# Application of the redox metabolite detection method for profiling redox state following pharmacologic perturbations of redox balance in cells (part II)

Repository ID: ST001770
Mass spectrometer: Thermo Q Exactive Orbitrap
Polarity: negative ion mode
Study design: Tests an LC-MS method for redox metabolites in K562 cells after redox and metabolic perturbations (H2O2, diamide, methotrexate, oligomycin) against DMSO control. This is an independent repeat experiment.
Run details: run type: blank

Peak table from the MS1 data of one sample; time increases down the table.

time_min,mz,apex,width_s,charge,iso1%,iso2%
14.75,320.897,1.8e4,7,-,-,-
14.75,174.041,1.8e4,11,-,-,-
14.75,364.844,1.7e4,22,-,-,-
14.75,416.841,1.6e4,22,-,-,-
14.75,371.967,1.4e4,5,-,-,-
14.75,264.900,1.3e4,15,-,-,-
14.78,145.014,2.4e4,31,-,-,-
14.78,187.061,2.2e4,50,-,-,-
14.78,173.958,2.2e4,70,-,-,-
14.78,199.134,2.1e4,20,-,-,-
14.78,213.143,2.0e4,39,-,-,-
14.78,166.041,1.7e4,22,-,-,-
14.78,223.925,1.6e4,7,-,-,-
14.78,114.952,1.4e4,20,-,-,-
14.78,314.899,1.3e4,27,-,-,-
14.78,328.169,1.3e4,35,-,-,-
14.78,196.936,1.3e4,11,-,-,-
14.82,155.072,3.0e4,70,-,-,-
14.82,118.942,2.5e4,48,-,-,-
14.82,159.103,1.9e4,28,-,-,-
14.82,251.165,1.5e4,9,-,-,-
14.82,222.930,1.4e4,13,-,-,-
14.82,242.914,1.3e4,10,-,-,-
14.82,259.919,1.3e4,8,-,-,-
14.86,195.906,2.3e4,37,-,-,-
14.86,170.082,2.0e4,15,-,-,-
14.86,298.872,1.6e4,9,-,-,-
14.86,125.061,1.5e4,11,-,-,-
14.86,134.982,1.5e4,9,-,-,-
14.86,295.138,1.4e4,11,-,-,-
14.89,143.035,2.5e4,18,-,-,-
14.89,126.031,2.1e4,46,-,-,-
14.89,123.902,2.1e4,11,-,-,-
14.89,289.897,1.5e4,10,-,-,-
14.89,145.087,1.3e4,13,-,-,-
14.93,235.905,2.5e4,13,-,-,-
14.93,211.918,1.8e4,13,-,-,-
14.93,327.181,1.5e4,4,-,-,-
14.97,174.975,2.0e4,33,-,-,-
14.97,173.082,1.9e4,15,-,-,-
